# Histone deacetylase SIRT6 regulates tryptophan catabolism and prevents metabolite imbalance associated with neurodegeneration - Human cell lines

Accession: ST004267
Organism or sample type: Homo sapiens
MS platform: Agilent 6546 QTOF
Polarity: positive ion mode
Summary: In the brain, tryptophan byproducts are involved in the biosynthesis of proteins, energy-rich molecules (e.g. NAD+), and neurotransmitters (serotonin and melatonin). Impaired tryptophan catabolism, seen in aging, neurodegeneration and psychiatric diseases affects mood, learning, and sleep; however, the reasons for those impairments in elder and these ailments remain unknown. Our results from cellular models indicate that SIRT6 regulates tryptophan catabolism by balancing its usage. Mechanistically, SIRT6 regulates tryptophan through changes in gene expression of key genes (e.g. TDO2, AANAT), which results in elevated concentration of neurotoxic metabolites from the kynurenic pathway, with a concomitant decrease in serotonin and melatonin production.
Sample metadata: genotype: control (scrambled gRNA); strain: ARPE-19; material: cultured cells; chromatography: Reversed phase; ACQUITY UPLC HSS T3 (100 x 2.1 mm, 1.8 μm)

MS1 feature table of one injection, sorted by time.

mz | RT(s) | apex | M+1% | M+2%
872.953 | 489 | 6.0e4 | - | -
209.078 | 489 | 4.4e4 | - | -
933.530 | 489 | 3.0e4 | - | -
994.500 | 489 | 2.1e4 | - | -
952.402 | 489 | 2.1e4 | - | -
997.231 | 489 | 1.9e4 | 163 | -
776.256 | 489 | 1.9e4 | - | -
933.648 | 489 | 1.6e4 | - | -
226.105 | 490 | 1.2e5 | - | -
872.869 | 490 | 6.3e4 | - | -
872.995 | 490 | 5.1e4 | - | -
241.108 | 490 | 4.2e4 | - | -
205.126 | 490 | 2.2e4 | - | -
953.081 | 490 | 1.6e4 | - | -
910.862 | 492 | 5.3e4 | - | -
872.744 | 492 | 4.7e4 | - | -
951.993 | 492 | 3.3e4 | - | -
997.513 | 492 | 3.1e4 | - | -
748.211 | 492 | 3.1e4 | - | -
838.834 | 492 | 2.3e4 | - | -
838.714 | 492 | 1.8e4 | - | -
839.034 | 492 | 1.7e4 | - | -
805.880 | 493 | 6.8e4 | - | -
910.776 | 493 | 6.2e4 | - | -
805.688 | 493 | 4.8e4 | 48 | -
325.121 | 493 | 3.7e4 | - | -
910.602 | 493 | 3.3e4 | - | -
997.322 | 493 | 3.2e4 | 40 | -
911.037 | 493 | 3.1e4 | - | -
838.954 | 493 | 2.5e4 | - | -
775.810 | 493 | 2.0e4 | 220 | -
806.112 | 493 | 1.9e4 | - | -
748.532 | 493 | 1.8e4 | - | -
776.736 | 493 | 1.7e4 | - | -
776.884 | 493 | 1.6e4 | - | -
952.447 | 493 | 1.5e4 | - | -
910.514 | 493 | 1.5e4 | - | -
997.692 | 493 | 1.5e4 | 63 | -
998.561 | 493 | 1.4e4 | - | -
838.075 | 494 | 6.6e4 | 24 | -
872.785 | 494 | 6.2e4 | 40 | -
910.689 | 494 | 4.8e4 | 51 | 25
952.038 | 494 | 4.0e4 | 41 | -
748.425 | 494 | 3.7e4 | - | -
910.994 | 494 | 3.4e4 | - | -
722.618 | 494 | 2.5e4 | - | -
873.702 | 494 | 2.2e4 | 87 | -
951.900 | 494 | 2.1e4 | - | -
837.754 | 494 | 1.6e4 | - | -
748.568 | 494 | 1.5e4 | - | -
775.997 | 495 | 6.7e4 | - | -
805.764 | 495 | 6.5e4 | 30 | -
838.115 | 495 | 5.9e4 | 23 | -
123.044 | 495 | 5.5e4 | - | -
952.129 | 495 | 5.3e4 | 34 | 23
748.354 | 495 | 4.9e4 | - | -
837.875 | 495 | 4.8e4 | - | -
748.282 | 495 | 4.4e4 | - | -
805.996 | 495 | 3.7e4 | - | -
775.848 | 495 | 3.5e4 | 95 | -
997.422 | 495 | 3.3e4 | 42 | -
997.469 | 495 | 3.2e4 | 43 | -
952.356 | 495 | 2.8e4 | 43 | -
838.275 | 495 | 2.6e4 | - | -
722.480 | 495 | 2.6e4 | - | -
722.514 | 495 | 2.5e4 | - | -
722.652 | 495 | 2.4e4 | - | -
910.556 | 495 | 2.4e4 | 64 | 49
748.176 | 495 | 2.3e4 | - | -
872.660 | 495 | 2.2e4 | 93 | -
873.953 | 495 | 2.0e4 | - | -
776.847 | 495 | 1.9e4 | - | -
911.123 | 495 | 1.6e4 | - | -
698.565 | 495 | 1.5e4 | - | -
776.292 | 495 | 1.5e4 | - | -
698.498 | 495 | 1.4e4 | - | -
807.455 | 495 | 1.4e4 | - | -
837.995 | 497 | 7.3e4 | 27 | -
805.803 | 497 | 7.1e4 | 25 | -
838.035 | 497 | 6.8e4 | - | -
805.726 | 497 | 6.6e4 | 32 | -
775.959 | 497 | 6.3e4 | 20 | -
837.915 | 497 | 6.1e4 | 44 | 15
776.033 | 497 | 5.7e4 | - | -
776.107 | 497 | 5.5e4 | - | -
776.070 | 497 | 5.5e4 | - | -
805.957 | 497 | 5.2e4 | - | -
910.907 | 497 | 5.1e4 | 31 | -
838.155 | 497 | 5.0e4 | - | -
952.175 | 497 | 4.9e4 | 39 | -
775.884 | 497 | 4.8e4 | - | -
837.834 | 497 | 4.3e4 | - | -
910.950 | 497 | 4.2e4 | - | -
701.492 | 497 | 4.0e4 | - | -
952.311 | 497 | 3.3e4 | 39 | -
838.235 | 497 | 3.3e4 | - | -
806.034 | 497 | 2.9e4 | 61 | -
748.461 | 497 | 2.9e4 | - | -
837.794 | 497 | 2.8e4 | 76 | -
911.775 | 497 | 2.5e4 | - | -
722.584 | 497 | 2.5e4 | - | -
951.946 | 497 | 2.5e4 | 59 | -
776.218 | 497 | 2.4e4 | - | -
806.610 | 497 | 2.3e4 | - | -
873.869 | 497 | 2.2e4 | - | -
997.277 | 497 | 2.1e4 | - | -
722.721 | 497 | 1.8e4 | - | -
805.572 | 497 | 1.7e4 | 146 | -
748.140 | 497 | 1.7e4 | - | -
775.774 | 497 | 1.6e4 | - | -
838.754 | 497 | 1.6e4 | 82 | -
698.531 | 497 | 1.6e4 | - | -
873.994 | 497 | 1.6e4 | - | -
807.493 | 497 | 1.4e4 | - | -
304.212 | 498 | 1.3e5 | - | -
805.842 | 498 | 6.8e4 | 23 | -
805.919 | 498 | 6.8e4 | 14 | -
872.911 | 498 | 6.1e4 | - | -
910.820 | 498 | 5.7e4 | 40 | -
910.732 | 498 | 5.6e4 | 43 | -
952.083 | 498 | 4.7e4 | - | -
952.220 | 498 | 4.7e4 | 38 | -
910.645 | 498 | 4.2e4 | 44 | -
838.195 | 498 | 4.1e4 | - | -
748.318 | 498 | 3.9e4 | - | -
748.390 | 498 | 3.9e4 | - | -
748.246 | 498 | 3.8e4 | - | -
805.649 | 498 | 3.8e4 | 71 | -
952.265 | 498 | 3.7e4 | 51 | -
997.372 | 498 | 3.6e4 | 46 | -
873.077 | 498 | 3.5e4 | - | -
722.548 | 498 | 2.9e4 | - | -
805.611 | 498 | 2.6e4 | - | -
722.445 | 498 | 2.1e4 | - | -
776.810 | 498 | 1.7e4 | - | -
998.513 | 498 | 1.6e4 | - | -
838.315 | 498 | 1.6e4 | - | -
873.199 | 498 | 1.5e4 | - | -
776.699 | 498 | 1.4e4 | - | -
952.492 | 498 | 1.4e4 | 138 | -
837.955 | 499 | 6.6e4 | - | -
872.828 | 499 | 5.7e4 | 38 | -
775.922 | 499 | 5.6e4 | 28 | -
872.703 | 499 | 3.4e4 | 131 | -
186.112 | 499 | 3.1e4 | - | -
873.119 | 499 | 2.9e4 | - | -
838.874 | 499 | 2.5e4 | - | -
748.497 | 499 | 2.4e4 | - | -
911.080 | 499 | 2.1e4 | - | -
873.205 | 499 | 2.0e4 | - | -
997.660 | 499 | 1.7e4 | - | -
911.600 | 499 | 1.6e4 | 86 | -
130.008 | 499 | 1.5e4 | - | -
776.773 | 499 | 1.5e4 | - | -
157.086 | 500 | 3.6e4 | - | -
265.137 | 500 | 2.7e4 | - | -
197.079 | 500 | 2.5e4 | - | -
873.659 | 500 | 1.9e4 | - | -
997.711 | 500 | 1.8e4 | - | -
698.464 | 500 | 1.4e4 | - | -
642.189 | 502 | 1.2e5 | 31 | -
160.043 | 502 | 3.9e4 | - | -
573.204 | 502 | 3.1e4 | - | -
664.171 | 502 | 2.5e4 | - | -
272.186 | 503 | 5.0e4 | - | -
722.687 | 503 | 1.8e4 | - | -
874.745 | 503 | 1.5e4 | - | -
165.089 | 504 | 1.9e4 | - | -
116.107 | 505 | 6.7e4 | - | -
182.190 | 505 | 1.7e4 | - | -
265.105 | 505 | 1.6e4 | - | -
273.167 | 507 | 1.1e5 | 16 | -
157.170 | 507 | 2.6e4 | - | -
82.945 | 507 | 2.4e4 | - | -
251.185 | 507 | 2.3e4 | - | -
481.174 | 508 | 4.7e4 | - | -
217.154 | 508 | 2.1e4 | - | -
74.531 | 508 | 1.4e4 | - | -
110.020 | 508 | 1.4e4 | - | -
515.168 | 510 | 6.0e4 | 27 | -
179.064 | 510 | 4.1e4 | - | -
80.948 | 512 | 6.6e4 | - | -
122.060 | 512 | 5.2e4 | - | -
208.097 | 512 | 4.4e4 | - | -
156.042 | 512 | 3.1e4 | - | -
628.901 | 512 | 1.5e4 | - | -
74.033 | 512 | 1.5e4 | - | -
137.060 | 513 | 3.0e4 | - | -
82.026 | 513 | 1.5e4 | - | -
126.022 | 513 | 1.4e4 | - | -
138.054 | 514 | 2.3e4 | - | -
223.094 | 514 | 1.9e4 | - | -
172.043 | 515 | 7.5e4 | - | -
229.141 | 515 | 6.5e4 | 13 | -
398.171 | 515 | 2.7e4 | - | -
361.083 | 515 | 2.0e4 | - | -
390.197 | 515 | 1.8e4 | - | -
90.008 | 515 | 1.4e4 | - | -
456.235 | 517 | 6.8e4 | - | -
448.187 | 517 | 6.7e4 | - | -
